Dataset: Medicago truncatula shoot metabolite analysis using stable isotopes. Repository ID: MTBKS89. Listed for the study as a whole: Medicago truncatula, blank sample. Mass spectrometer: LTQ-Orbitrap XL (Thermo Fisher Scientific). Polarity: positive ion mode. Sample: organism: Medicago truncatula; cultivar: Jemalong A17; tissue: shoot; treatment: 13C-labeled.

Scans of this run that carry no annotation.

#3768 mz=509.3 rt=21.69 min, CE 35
strong (>30%): 464.3 465.3
medium (5-30%): 420.4 421.5 446.4 491.3

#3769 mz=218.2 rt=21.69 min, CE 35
strong (>30%): 159.1 160.1 176.1 177.2
medium (5-30%): 116.2 161.1 184.3
weak (<5%): 88.2 115.1 202.2

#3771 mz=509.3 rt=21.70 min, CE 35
strong (>30%): 218.3 219.2 220.2 221.2 467.4 475.1 476.1 493.0 494.1
medium (5-30%): 160.2 176.3 222.3 237.2 238.2 423.4 439.3 440.2 457.2 458.3 464.4 465.5 466.4 468.4 491.7
weak (<5%): 175.2 239.2 294.3 296.2 422.4 424.4

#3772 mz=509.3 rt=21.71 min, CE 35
strong (>30%): 465.3 466.4
medium (5-30%): 296.2 421.4 422.5 447.3 448.5 492.4
weak (<5%): 293.3 294.2 295.1 467.4

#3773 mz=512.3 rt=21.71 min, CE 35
strong (>30%): 466.4 467.4
medium (5-30%): 295.1 296.1 423.4 424.4 425.4 449.5 468.4 494.3
weak (<5%): 220.3 221.3

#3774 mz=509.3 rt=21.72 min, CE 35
strong (>30%): 464.3 465.3
medium (5-30%): 421.4 446.4 491.3
weak (<5%): 295.2 296.2 420.3 422.3 492.3

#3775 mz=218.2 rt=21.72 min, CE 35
strong (>30%): 159.1 160.2 176.2 177.2
medium (5-30%): 161.2 184.3 202.2
weak (<5%): 87.0 88.1 115.2 116.1

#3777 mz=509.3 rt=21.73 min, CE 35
strong (>30%): 219.2 220.2 221.2 465.3 466.3 467.4 475.1 476.1 493.2 494.1
medium (5-30%): 202.3 218.3 222.2 237.3 238.3 239.1 295.2 422.6 439.2 440.3 457.3 458.3 464.4 468.4 492.5
weak (<5%): 158.3 159.2 296.3 423.4 424.4 474.0

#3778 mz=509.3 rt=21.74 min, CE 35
strong (>30%): 465.3 466.3
medium (5-30%): 464.4 492.4
weak (<5%): 296.2 421.4 422.3 423.3 447.3

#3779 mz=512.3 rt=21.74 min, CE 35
strong (>30%): 466.5 467.4
medium (5-30%): 295.1 423.5 424.3 449.4 468.4 493.5 494.4
weak (<5%): 221.2 294.1 296.3 297.2 480.3

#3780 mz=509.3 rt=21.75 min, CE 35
strong (>30%): 464.3 465.4
medium (5-30%): 446.3 491.3
weak (<5%): 296.3 420.5 421.4

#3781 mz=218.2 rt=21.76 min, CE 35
strong (>30%): 159.2 160.2 176.2 177.2
medium (5-30%): 88.1 161.2 184.2 202.2
weak (<5%): 87.0 115.1 116.1

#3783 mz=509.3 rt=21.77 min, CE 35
strong (>30%): 218.2 219.2 220.2 221.2 465.3 466.3 467.3 475.1 493.1
medium (5-30%): 222.4 237.3 238.2 239.3 423.4 439.1 457.2 458.2 464.3 468.5 476.1 480.2 492.3 494.2
weak (<5%): 160.2 177.3 236.2 295.3 296.3 404.5 405.6 422.5 424.5

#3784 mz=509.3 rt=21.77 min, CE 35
strong (>30%): 465.3 466.3
medium (5-30%): 405.4 422.3 423.3 492.2

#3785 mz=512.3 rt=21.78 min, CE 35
strong (>30%): 466.4 467.4 480.2
medium (5-30%): 296.2 406.3 423.3 424.4 468.3 493.3 494.3
weak (<5%): 371.3 407.4

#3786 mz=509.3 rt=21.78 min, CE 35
strong (>30%): 464.3 465.4
medium (5-30%): 421.4 463.2 491.5
weak (<5%): 296.2 402.3 403.3 404.3 422.4

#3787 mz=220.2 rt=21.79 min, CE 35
strong (>30%): 159.1 160.1 176.2 177.2
medium (5-30%): 161.1 184.2 202.1
weak (<5%): 87.0 88.1 116.1 131.2

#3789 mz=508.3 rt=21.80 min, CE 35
strong (>30%): 218.3 219.2 220.2 463.4 464.5 465.4 466.4 474.2 492.1 493.1
medium (5-30%): 175.2 217.3 221.2 222.2 236.0 237.1 238.2 404.4 405.4 422.4 455.6 456.3 457.2 467.4 473.6 475.2 491.4
weak (<5%): 176.3 421.4 423.4 490.1

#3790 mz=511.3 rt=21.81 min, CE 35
strong (>30%): 465.3 466.4 467.4
medium (5-30%): 404.4 423.4 492.6 493.4
weak (<5%): 295.2 422.4 448.4 476.1 494.2

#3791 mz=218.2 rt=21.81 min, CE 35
strong (>30%): 159.1 160.1 176.1 177.1
medium (5-30%): 86.9 116.2 161.1 184.3 202.1
weak (<5%): 131.2 141.1 174.2

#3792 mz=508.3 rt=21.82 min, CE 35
strong (>30%): 464.4 465.3 491.3
medium (5-30%): 218.3 219.3 420.5 446.3 447.4 463.3 474.3 492.5 499.9
weak (<5%): 297.2 473.3

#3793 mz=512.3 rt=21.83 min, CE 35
strong (>30%): 467.4 480.2
medium (5-30%): 371.3 466.4 468.3 493.5 494.2

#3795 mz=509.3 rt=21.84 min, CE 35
strong (>30%): 219.2 220.2 466.3 467.4 480.2 493.2
medium (5-30%): 218.2 221.2 222.2 237.2 238.2 239.2 371.2 457.3 458.2 464.5 465.4 468.4 475.0 476.2 479.6 492.5 494.2
weak (<5%): 424.3 478.4 491.5

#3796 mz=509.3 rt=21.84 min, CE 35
strong (>30%): 464.4 465.3 466.3
medium (5-30%): 219.3 220.3 296.3 404.3 405.4 421.3 447.5 474.5 475.3 478.3 491.3 492.3 493.1 500.7
weak (<5%): 457.1

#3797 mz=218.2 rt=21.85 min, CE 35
strong (>30%): 159.1 160.2 176.2 177.2 202.1
medium (5-30%): 109.1 116.1 131.2 161.1 174.1 175.3 184.2 210.9
weak (<5%): 88.0 115.1

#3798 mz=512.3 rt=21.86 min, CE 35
strong (>30%): 480.2
medium (5-30%): 371.2 466.5 467.4 468.4 494.3

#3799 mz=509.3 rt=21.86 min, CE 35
strong (>30%): 463.4 464.3 465.4 491.3
medium (5-30%): 218.2 219.3 220.3 296.2 420.3 434.3 446.4 456.3 472.8 473.7 474.4 476.3 477.4 490.5 492.0
weak (<5%): 315.1 341.2 376.3 466.3

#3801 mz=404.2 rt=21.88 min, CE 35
strong (>30%): 386.9
medium (5-30%): 237.1 238.1 253.0 254.2 255.1 256.1 257.0 258.1 351.1 369.2 370.1 373.2 374.2 385.8 388.0
weak (<5%): 372.2

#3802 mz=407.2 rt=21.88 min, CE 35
strong (>30%): 389.0
medium (5-30%): 239.0 255.1 256.1 257.1 258.1 343.3 344.2 345.4 353.2 361.3 362.4 363.4 370.5 371.2 374.2 375.3 388.4 390.2 397.6 398.5
weak (<5%): 237.1 238.1 240.2 391.2

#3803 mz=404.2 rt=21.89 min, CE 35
strong (>30%): 373.2 386.5 387.2
medium (5-30%): 236.2 237.1 252.9 254.1 255.0 256.0 341.4 351.0 358.2 359.2 360.2 361.4 369.1 370.2 371.3 372.4
weak (<5%): 324.4 395.7

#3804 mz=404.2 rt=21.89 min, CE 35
strong (>30%): 341.2 371.1 385.1 386.0
medium (5-30%): 235.1 236.3 238.1 252.1 253.1 254.2 255.2 256.1 323.3 358.5 359.2 367.4 368.5 370.0 372.3 387.3 388.1 389.2 394.6 395.3
weak (<5%): 131.2 257.1 314.1 342.1 343.3 350.3

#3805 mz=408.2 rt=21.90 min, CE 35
strong (>30%): 256.0 376.2 390.2
medium (5-30%): 195.2 238.2 257.1 258.1 319.1 320.3 343.2 345.2 346.3 362.0 363.1 364.2 372.2 375.3 389.5 391.3 392.4 398.7 399.5
weak (<5%): 215.2 240.3 385.7

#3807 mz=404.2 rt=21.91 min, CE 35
strong (>30%): 255.0 387.0 388.0
medium (5-30%): 237.2 238.2 253.2 254.1 256.1 257.1 351.1 369.3 370.1 373.2 374.2 386.2
weak (<5%): 258.1 343.3 368.6

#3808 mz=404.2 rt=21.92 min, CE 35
strong (>30%): 373.2 387.1
medium (5-30%): 236.1 237.1 253.2 254.1 255.2 256.1 257.0 341.1 342.2 351.1 359.0 360.2 369.1 371.4 372.2 385.8 386.4 395.8 396.5
weak (<5%): 238.3 383.9 388.1

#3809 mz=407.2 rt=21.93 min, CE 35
strong (>30%): 388.9
medium (5-30%): 237.6 255.0 256.0 257.1 258.1 353.1 361.4 362.3 371.2 374.3 375.2 385.0 390.2 398.0
weak (<5%): 195.2 345.3 363.2

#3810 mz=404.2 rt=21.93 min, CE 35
strong (>30%): 385.6 386.2
medium (5-30%): 235.2 236.1 237.3 238.2 252.0 253.3 254.1 255.1 256.0 257.0 316.4 320.4 323.2 340.0 341.3 342.6 350.0 357.6 358.3 359.2 360.2 361.2 368.1 370.2 371.3 372.2 381.6 387.4 394.5 395.4
weak (<5%): 130.9 218.3 279.2 315.5

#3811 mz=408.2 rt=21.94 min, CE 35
strong (>30%): 376.3 390.1
medium (5-30%): 195.2 196.1 237.9 255.2 256.0 257.1 258.1 283.1 301.2 327.4 345.2 346.2 348.3 354.1 362.3 363.3 364.3 372.3 375.5 385.6 389.5 391.1 392.0 398.6 399.6
weak (<5%): 179.1 231.2 240.1 290.4 344.4 357.3 386.6

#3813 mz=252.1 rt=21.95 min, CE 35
strong (>30%): 104.0 234.0
medium (5-30%): 85.9 192.1 235.0
weak (<5%): 105.0

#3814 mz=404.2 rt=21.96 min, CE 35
strong (>30%): 374.4 388.2
medium (5-30%): 236.1 237.1 238.3 239.3 254.0 255.0 256.0 257.0 318.4 325.1 342.5 343.4 352.3 359.6 360.4 361.2 362.3 369.7 370.4 371.1 373.6 383.6 385.4 387.5 389.4 397.1
weak (<5%): 315.4 326.2 368.3 380.7

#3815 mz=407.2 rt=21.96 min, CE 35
strong (>30%): 375.1 388.6 389.2
medium (5-30%): 194.2 195.2 196.3 237.1 239.2 255.0 256.1 257.1 300.4 318.2 319.9 344.3 360.2 362.4 363.3 364.0 369.0 371.3 372.1 384.5 390.3 392.0 397.9
weak (<5%): 155.2 238.2 240.3 259.1 273.3 274.4 301.4 343.3 349.3 361.3
